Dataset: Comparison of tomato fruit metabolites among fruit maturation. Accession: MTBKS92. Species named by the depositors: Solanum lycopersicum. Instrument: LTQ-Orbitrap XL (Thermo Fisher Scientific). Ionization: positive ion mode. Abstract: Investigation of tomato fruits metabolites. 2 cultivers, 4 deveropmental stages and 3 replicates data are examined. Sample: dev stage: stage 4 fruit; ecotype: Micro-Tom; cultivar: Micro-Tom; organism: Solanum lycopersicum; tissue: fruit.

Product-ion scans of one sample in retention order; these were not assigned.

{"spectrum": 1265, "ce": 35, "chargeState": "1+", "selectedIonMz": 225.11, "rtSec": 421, "ions": [[178.80,2],[188.81,21],[206.80,100]]}

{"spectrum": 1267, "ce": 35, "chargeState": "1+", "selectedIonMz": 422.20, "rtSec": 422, "ions": [[206.74,43],[224.54,100],[241.83,10],[242.54,47],[368.65,4],[386.46,15],[403.43,10],[404.40,93]]}

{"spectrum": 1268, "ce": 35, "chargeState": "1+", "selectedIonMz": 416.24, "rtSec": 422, "ions": [[253.82,3],[415.92,100]]}

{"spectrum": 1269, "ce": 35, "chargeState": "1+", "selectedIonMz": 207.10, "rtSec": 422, "ions": [[170.88,1],[196.92,1],[197.94,1],[206.73,100]]}

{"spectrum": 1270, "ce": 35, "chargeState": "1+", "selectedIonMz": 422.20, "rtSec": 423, "ions": [[206.77,17],[207.79,24],[224.53,42],[225.57,68],[241.67,4],[242.59,24],[243.46,32],[369.81,4],[381.71,8],[386.53,3],[387.39,17],[404.00,3],[404.66,20],[405.52,100]]}

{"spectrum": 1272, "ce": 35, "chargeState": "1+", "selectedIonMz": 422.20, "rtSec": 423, "ions": [[206.80,41],[224.54,100],[241.83,9],[242.55,43],[368.64,4],[386.45,15],[403.15,6],[404.36,91]]}

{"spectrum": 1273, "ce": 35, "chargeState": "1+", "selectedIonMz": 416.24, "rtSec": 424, "ions": [[253.86,2],[415.87,100]]}

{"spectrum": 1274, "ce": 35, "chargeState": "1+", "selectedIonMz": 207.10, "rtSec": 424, "ions": [[176.81,100]]}

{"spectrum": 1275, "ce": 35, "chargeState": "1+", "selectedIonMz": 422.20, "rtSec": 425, "ions": [[206.73,16],[207.82,27],[224.61,42],[225.59,62],[242.45,27],[243.44,33],[369.83,4],[381.71,8],[386.74,6],[387.65,13],[404.39,16],[405.36,100]]}

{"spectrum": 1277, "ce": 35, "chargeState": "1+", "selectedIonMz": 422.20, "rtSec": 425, "ions": [[206.78,49],[223.96,14],[224.57,100],[241.94,18],[242.59,41],[368.77,4],[385.86,4],[386.57,14],[403.57,15],[404.38,89]]}

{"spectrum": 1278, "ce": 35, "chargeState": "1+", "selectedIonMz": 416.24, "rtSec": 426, "ions": [[253.82,2],[415.94,100]]}

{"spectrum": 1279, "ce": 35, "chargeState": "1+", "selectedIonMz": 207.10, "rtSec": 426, "ions": [[206.76,100]]}

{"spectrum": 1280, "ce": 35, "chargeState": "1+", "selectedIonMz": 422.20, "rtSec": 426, "ions": [[206.66,15],[207.72,24],[224.61,39],[225.57,60],[242.45,18],[243.54,28],[369.78,4],[381.63,7],[386.22,2],[387.46,16],[403.70,2],[404.35,4],[405.45,100]]}

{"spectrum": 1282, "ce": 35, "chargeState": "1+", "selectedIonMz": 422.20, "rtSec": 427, "ions": [[206.76,45],[224.57,100],[241.06,3],[242.44,51],[368.81,4],[386.52,12],[403.36,8],[404.34,84]]}

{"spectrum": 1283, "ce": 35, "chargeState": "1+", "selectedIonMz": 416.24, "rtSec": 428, "ions": [[253.85,3],[415.94,100]]}

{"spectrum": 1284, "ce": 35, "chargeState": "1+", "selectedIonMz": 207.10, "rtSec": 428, "ions": [[160.88,1],[190.00,1],[197.92,1],[206.70,100]]}

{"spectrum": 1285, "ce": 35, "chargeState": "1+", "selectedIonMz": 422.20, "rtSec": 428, "ions": [[206.75,16],[207.81,24],[223.91,6],[224.71,43],[225.61,59],[241.90,7],[242.67,19],[243.52,28],[369.54,5],[381.63,8],[387.35,17],[403.73,2],[404.35,5],[405.32,100]]}

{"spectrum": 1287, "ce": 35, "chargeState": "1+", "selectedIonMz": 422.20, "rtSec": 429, "ions": [[206.76,46],[224.56,100],[241.59,6],[242.44,43],[368.79,3],[385.93,5],[386.60,11],[403.43,11],[404.39,84]]}

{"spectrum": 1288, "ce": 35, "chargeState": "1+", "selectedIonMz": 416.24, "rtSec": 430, "ions": [[253.78,2],[415.89,100]]}

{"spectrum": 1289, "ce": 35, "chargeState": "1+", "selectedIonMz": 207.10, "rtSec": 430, "ions": [[142.88,6],[188.79,100]]}

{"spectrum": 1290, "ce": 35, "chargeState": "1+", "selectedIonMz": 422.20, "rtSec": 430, "ions": [[206.76,16],[207.76,25],[224.55,42],[225.59,68],[242.40,20],[243.42,32],[369.81,4],[381.64,6],[386.29,3],[387.50,13],[403.67,3],[404.33,5],[405.30,100]]}

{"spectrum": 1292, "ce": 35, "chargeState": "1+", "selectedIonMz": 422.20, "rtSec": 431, "ions": [[206.72,46],[224.54,100],[241.84,14],[242.53,41],[368.68,4],[385.31,2],[386.44,14],[403.34,7],[404.33,91]]}

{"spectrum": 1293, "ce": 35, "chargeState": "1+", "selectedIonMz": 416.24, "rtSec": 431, "ions": [[253.85,2],[415.93,100]]}

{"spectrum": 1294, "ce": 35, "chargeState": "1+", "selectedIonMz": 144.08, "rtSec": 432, "ions": [[125.86,1],[135.13,1],[143.76,100]]}

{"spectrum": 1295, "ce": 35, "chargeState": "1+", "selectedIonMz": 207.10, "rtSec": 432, "ions": [[162.89,1],[170.82,1],[190.21,1],[206.71,100]]}

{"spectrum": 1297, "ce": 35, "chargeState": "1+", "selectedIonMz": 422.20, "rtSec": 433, "ions": [[206.72,49],[224.02,20],[224.64,90],[241.79,10],[242.58,48],[368.82,3],[385.68,3],[386.49,15],[402.50,2],[403.43,8],[404.37,100]]}

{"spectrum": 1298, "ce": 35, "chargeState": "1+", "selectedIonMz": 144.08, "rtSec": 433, "ions": [[143.69,100]]}

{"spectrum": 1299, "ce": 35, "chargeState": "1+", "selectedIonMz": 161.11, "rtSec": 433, "ions": [[160.68,100]]}

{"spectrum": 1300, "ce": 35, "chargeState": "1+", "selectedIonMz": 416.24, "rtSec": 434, "ions": [[253.91,2],[415.97,100]]}

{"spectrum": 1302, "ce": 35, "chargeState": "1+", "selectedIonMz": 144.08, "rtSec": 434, "ions": [[143.68,100]]}

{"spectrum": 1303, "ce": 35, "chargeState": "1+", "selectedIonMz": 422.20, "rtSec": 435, "ions": [[206.78,38],[224.52,100],[241.04,3],[241.69,3],[242.36,45],[368.66,5],[386.03,3],[386.67,13],[403.48,11],[404.38,92]]}

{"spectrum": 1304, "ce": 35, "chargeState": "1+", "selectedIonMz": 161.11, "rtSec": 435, "ions": [[160.59,100]]}

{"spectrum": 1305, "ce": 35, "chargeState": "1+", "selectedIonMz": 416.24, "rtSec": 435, "ions": [[253.77,2],[415.96,100]]}

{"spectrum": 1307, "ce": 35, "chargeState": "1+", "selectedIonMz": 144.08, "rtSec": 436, "ions": [[143.71,100]]}

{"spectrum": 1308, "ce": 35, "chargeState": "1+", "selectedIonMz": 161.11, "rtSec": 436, "ions": [[160.65,100]]}

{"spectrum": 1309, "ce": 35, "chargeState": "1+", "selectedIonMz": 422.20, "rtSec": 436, "ions": [[143.69,3],[160.82,3],[206.73,41],[224.47,100],[241.62,8],[242.52,52],[368.67,6],[386.43,15],[403.19,6],[403.90,31],[404.62,71]]}

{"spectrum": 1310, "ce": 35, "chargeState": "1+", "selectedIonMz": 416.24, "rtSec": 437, "ions": [[253.78,3],[254.87,1],[415.90,100]]}

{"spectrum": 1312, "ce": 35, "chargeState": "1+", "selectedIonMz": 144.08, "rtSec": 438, "ions": [[143.73,100]]}

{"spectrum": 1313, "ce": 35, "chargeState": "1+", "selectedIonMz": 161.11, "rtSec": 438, "ions": [[143.85,100],[158.85,6]]}

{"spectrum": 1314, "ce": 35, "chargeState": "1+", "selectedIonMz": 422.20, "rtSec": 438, "ions": [[143.75,4],[144.56,2],[160.70,2],[161.71,6],[206.75,43],[223.06,4],[224.54,97],[242.36,58],[332.56,2],[368.90,5],[386.30,16],[402.90,3],[403.79,22],[404.54,100],[421.83,47]]}

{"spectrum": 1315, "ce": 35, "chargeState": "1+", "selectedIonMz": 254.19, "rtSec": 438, "ions": [[253.79,100]]}

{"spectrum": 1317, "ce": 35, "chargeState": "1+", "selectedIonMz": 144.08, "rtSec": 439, "ions": [[143.71,100]]}

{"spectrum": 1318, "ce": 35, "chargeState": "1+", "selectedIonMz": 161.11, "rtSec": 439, "ions": [[160.64,100]]}

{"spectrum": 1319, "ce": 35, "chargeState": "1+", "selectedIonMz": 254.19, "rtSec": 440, "ions": [[253.85,100]]}

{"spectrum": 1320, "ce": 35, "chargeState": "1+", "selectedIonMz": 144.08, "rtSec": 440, "ions": [[68.60,5],[73.36,23],[84.81,31],[96.81,4],[118.53,7],[126.77,100],[134.74,11]]}

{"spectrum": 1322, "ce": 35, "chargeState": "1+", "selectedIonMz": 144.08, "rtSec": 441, "ions": [[143.74,100]]}

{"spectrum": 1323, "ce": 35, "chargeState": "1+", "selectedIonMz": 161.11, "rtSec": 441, "ions": [[160.67,100]]}

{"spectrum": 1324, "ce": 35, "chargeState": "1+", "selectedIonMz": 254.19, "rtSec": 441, "ions": [[253.83,100]]}

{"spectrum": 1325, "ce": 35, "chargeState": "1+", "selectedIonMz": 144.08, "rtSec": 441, "ions": [[84.68,21],[126.60,100],[135.53,3]]}

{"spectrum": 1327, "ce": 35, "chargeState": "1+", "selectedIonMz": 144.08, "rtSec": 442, "ions": [[143.67,100]]}

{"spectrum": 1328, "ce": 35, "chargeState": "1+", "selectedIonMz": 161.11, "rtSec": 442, "ions": [[142.96,100]]}

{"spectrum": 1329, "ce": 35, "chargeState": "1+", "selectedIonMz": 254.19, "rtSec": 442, "ions": [[253.83,100]]}

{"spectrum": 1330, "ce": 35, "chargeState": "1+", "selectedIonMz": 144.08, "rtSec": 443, "ions": [[84.68,64],[96.68,8],[116.90,9],[126.69,100]]}

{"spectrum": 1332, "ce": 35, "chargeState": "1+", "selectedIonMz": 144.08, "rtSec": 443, "ions": [[143.76,100]]}

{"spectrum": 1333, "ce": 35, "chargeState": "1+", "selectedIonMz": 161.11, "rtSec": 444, "ions": [[147.86,100]]}

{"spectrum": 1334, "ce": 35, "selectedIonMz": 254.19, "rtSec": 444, "ions": [[253.81,100]]}

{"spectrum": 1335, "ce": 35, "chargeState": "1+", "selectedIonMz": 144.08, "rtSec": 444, "ions": [[84.63,65],[96.83,6],[126.72,100]]}

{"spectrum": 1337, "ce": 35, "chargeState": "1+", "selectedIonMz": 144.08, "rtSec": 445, "ions": [[143.64,100]]}

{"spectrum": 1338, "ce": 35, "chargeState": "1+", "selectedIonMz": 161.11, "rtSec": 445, "ions": [[160.67,100]]}

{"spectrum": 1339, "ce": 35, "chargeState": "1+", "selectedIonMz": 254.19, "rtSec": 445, "ions": [[253.80,100]]}

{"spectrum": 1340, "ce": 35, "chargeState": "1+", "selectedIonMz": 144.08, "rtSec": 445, "ions": [[84.56,44],[116.72,13],[126.62,100],[135.30,23]]}

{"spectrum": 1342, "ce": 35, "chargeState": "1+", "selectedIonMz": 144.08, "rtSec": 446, "ions": [[143.65,100]]}

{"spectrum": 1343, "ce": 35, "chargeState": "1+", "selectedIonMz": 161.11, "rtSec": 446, "ions": [[160.62,100]]}
